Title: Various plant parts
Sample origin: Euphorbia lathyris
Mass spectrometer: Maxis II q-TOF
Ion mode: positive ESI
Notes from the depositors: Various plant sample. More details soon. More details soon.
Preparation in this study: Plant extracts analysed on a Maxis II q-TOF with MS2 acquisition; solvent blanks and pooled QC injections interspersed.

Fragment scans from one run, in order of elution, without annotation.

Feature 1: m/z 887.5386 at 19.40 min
[72.0900,152]
[76.8986,140]
[97.1009,226]
[99.0785,266]
[107.0434,140]
[115.0708,381]
[117.0873,258]
[159.1133,279]
[175.1302,216]
[181.1263,231]
[189.1658,152]
[191.1409,150]
[211.0913,137]
[234.1441,144]
[269.1874,137]
[549.2075,1019]
[549.3156,349]
[550.1951,171]
[551.2109,192]
[581.2353,275]
[593.2756,222]
[608.2484,209]
[609.2269,6514]
[609.3151,677]
[610.2242,1078]
[611.2491,668]
[859.5536,180]
[887.5482,10000]

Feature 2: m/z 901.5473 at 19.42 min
[117.0846,126]
[133.0627,155]
[161.0965,131]
[175.1299,447]
[209.1535,132]
[229.1906,152]
[283.1665,137]
[311.1649,670]
[339.1068,778]
[340.1064,138]
[395.1674,660]
[396.1673,204]
[413.1777,435]
[414.1709,131]
[469.2310,158]
[469.2793,213]
[470.2299,158]
[525.2966,308]
[526.3027,392]
[563.2220,1339]
[564.2433,204]
[575.2556,154]
[593.2700,137]
[602.3177,132]
[622.2332,502]
[623.2408,4331]
[624.2370,1115]
[901.5427,10000]

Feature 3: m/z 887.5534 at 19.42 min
[81.0694,126]
[89.0573,110]
[110.8759,129]
[137.1257,106]
[150.1155,126]
[162.1376,105]
[175.1367,389]
[233.1808,108]
[255.1677,113]
[257.1467,121]
[301.2107,206]
[405.2905,103]
[407.2917,149]
[411.2914,110]
[473.5363,108]
[503.7475,121]
[549.2194,1400]
[550.2411,200]
[585.4045,103]
[608.2057,173]
[608.2532,270]
[609.2369,3843]
[610.2364,710]
[610.2707,595]
[611.2458,525]
[633.3931,134]
[712.4421,111]
[887.5588,10000]

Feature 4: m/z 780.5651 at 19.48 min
[107.0478,304]
[137.0950,209]
[177.1254,803]
[184.0714,3364]
[217.1184,213]
[267.1720,561]
[277.1567,312]
[295.1648,1638]
[313.1770,10000]
[314.1783,1178]
[551.4009,213]

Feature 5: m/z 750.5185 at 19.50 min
[88.0747,10000]
[117.0905,216]
[133.0812,220]
[135.1049,209]
[145.1090,416]
[201.1608,242]
[229.1926,201]
[607.3947,670]
[663.4435,3538]
[663.5118,403]
[664.4338,696]
[750.5146,4795]

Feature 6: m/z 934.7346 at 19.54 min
[81.0696,6104]
[91.0530,3716]
[93.0686,6045]
[95.0853,6924]
[105.0692,4014]
[107.0864,5386]
[109.1004,9058]
[119.0846,5835]
[121.1011,7080]
[131.0847,4326]
[133.0997,4873]
[145.1001,3474]
[147.1167,3936]
[149.1288,6440]
[159.1156,7539]
[173.1250,3525]
[259.2020,7480]
[261.2177,7861]
[269.1754,3350]
[275.1967,8745]
[277.2146,4932]
[313.2710,9375]
[467.3670,10000]
[507.3977,7480]
[527.3663,3291]
[573.4916,4666]
[587.4682,3916]
[849.6936,3306]

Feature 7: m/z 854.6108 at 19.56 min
[133.1012,244]
[145.1005,219]
[151.1104,1283]
[161.0949,219]
[227.1055,261]
[233.1286,332]
[237.1588,251]
[247.1460,507]
[251.1033,210]
[251.1420,414]
[265.1556,1526]
[269.1518,230]
[275.1392,585]
[283.1674,961]
[293.1502,3586]
[294.1562,281]
[311.1613,10000]
[312.1623,1097]
[395.2176,474]
[413.2281,708]
[461.2670,400]
[479.2725,402]
[581.3411,934]

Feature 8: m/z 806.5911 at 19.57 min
[177.1254,737]
[253.1207,211]
[267.1708,405]
[295.1659,1539]
[313.1772,10000]
[314.1797,1205]
[577.4128,255]
[789.5614,212]

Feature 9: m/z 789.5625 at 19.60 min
[177.1247,532]
[183.1018,229]
[183.1098,229]
[225.1226,278]
[267.1739,812]
[277.1560,533]
[285.1844,251]
[295.1669,3000]
[313.1762,10000]
[314.1785,1226]
[577.4249,325]
[789.5626,892]

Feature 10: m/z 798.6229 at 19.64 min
[81.0710,294]
[95.0858,326]
[117.0937,253]
[121.1000,515]
[131.0854,232]
[133.1012,296]
[135.1157,458]
[139.1117,362]
[145.1021,225]
[167.1048,211]
[189.1624,213]
[241.1393,355]
[243.2051,259]
[245.2220,312]
[261.2171,1242]
[263.2316,505]
[501.3497,7539]
[502.3491,1554]
[503.3671,10000]
[503.4309,418]
[504.3698,1775]
[504.4180,287]
[505.3932,326]
[597.4807,1495]
[598.4795,440]
[763.5818,464]
[781.5916,822]
[782.6007,575]

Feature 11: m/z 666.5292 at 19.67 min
[97.0635,1209]
[161.0947,503]
[165.0522,352]
[191.1056,603]
[203.1036,523]
[203.1759,220]
[219.0976,219]
[237.1088,204]
[423.3937,255]
[489.3887,421]
[517.4565,10000]
[518.4590,2170]

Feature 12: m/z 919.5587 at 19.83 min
[81.0758,158]
[95.0581,163]
[99.0772,243]
[117.0912,207]
[121.0997,224]
[133.1008,442]
[145.1009,176]
[175.1456,136]
[177.1649,174]
[478.2787,184]
[504.2715,190]
[529.4075,181]
[531.2498,490]
[559.2439,289]
[563.2555,174]
[573.4965,137]
[591.2648,5952]
[592.2662,961]
[595.4752,137]
[609.2740,209]
[622.2367,278]
[641.2828,153]
[659.2947,186]
[677.2911,1100]
[677.4021,181]
[678.2938,360]
[865.6893,163]
[919.5627,10000]

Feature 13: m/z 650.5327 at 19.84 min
[81.0712,397]
[93.0711,250]
[95.0865,413]
[107.0861,240]
[109.1027,376]
[121.1024,338]
[123.1170,276]
[135.1170,454]
[145.1018,217]
[147.1158,212]
[149.1321,373]
[159.1193,212]
[161.1334,266]
[163.1481,226]
[173.1327,379]
[239.2391,533]
[243.2107,627]
[261.2231,3936]
[262.2256,341]
[317.2516,364]
[355.2854,6650]
[356.2881,841]
[377.2705,10000]
[378.2722,1511]
[573.4893,1942]
[574.4972,497]
[633.5140,457]
[650.5333,1272]

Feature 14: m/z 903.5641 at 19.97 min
[492.2487,57]
[515.2429,177]
[519.2390,177]
[520.2508,670]
[521.2540,113]
[547.2728,75]
[548.2832,135]
[575.2628,408]
[576.2712,109]
[593.2700,171]
[605.2833,115]
[606.2820,1176]
[607.2830,230]
[635.2978,64]
[885.5576,59]
[886.5660,178]
[903.5689,10000]

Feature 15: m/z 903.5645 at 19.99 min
[460.2174,57]
[492.2483,106]
[519.2342,140]
[520.2435,504]
[521.2489,86]
[548.2772,116]
[575.2538,333]
[576.2714,72]
[593.2659,107]
[605.2690,128]
[606.2784,1043]
[607.2823,247]
[635.2817,95]
[885.5409,75]
[886.5583,121]
[903.5594,10000]

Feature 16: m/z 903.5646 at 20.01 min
[460.2216,92]
[492.2394,106]
[515.2470,60]
[519.2318,158]
[520.2405,578]
[521.2347,106]
[547.2675,86]
[548.2722,89]
[575.2529,343]
[576.2563,80]
[593.2602,101]
[605.2592,83]
[606.2761,1115]
[607.2774,186]
[635.2814,85]
[886.5489,147]
[903.5574,10000]
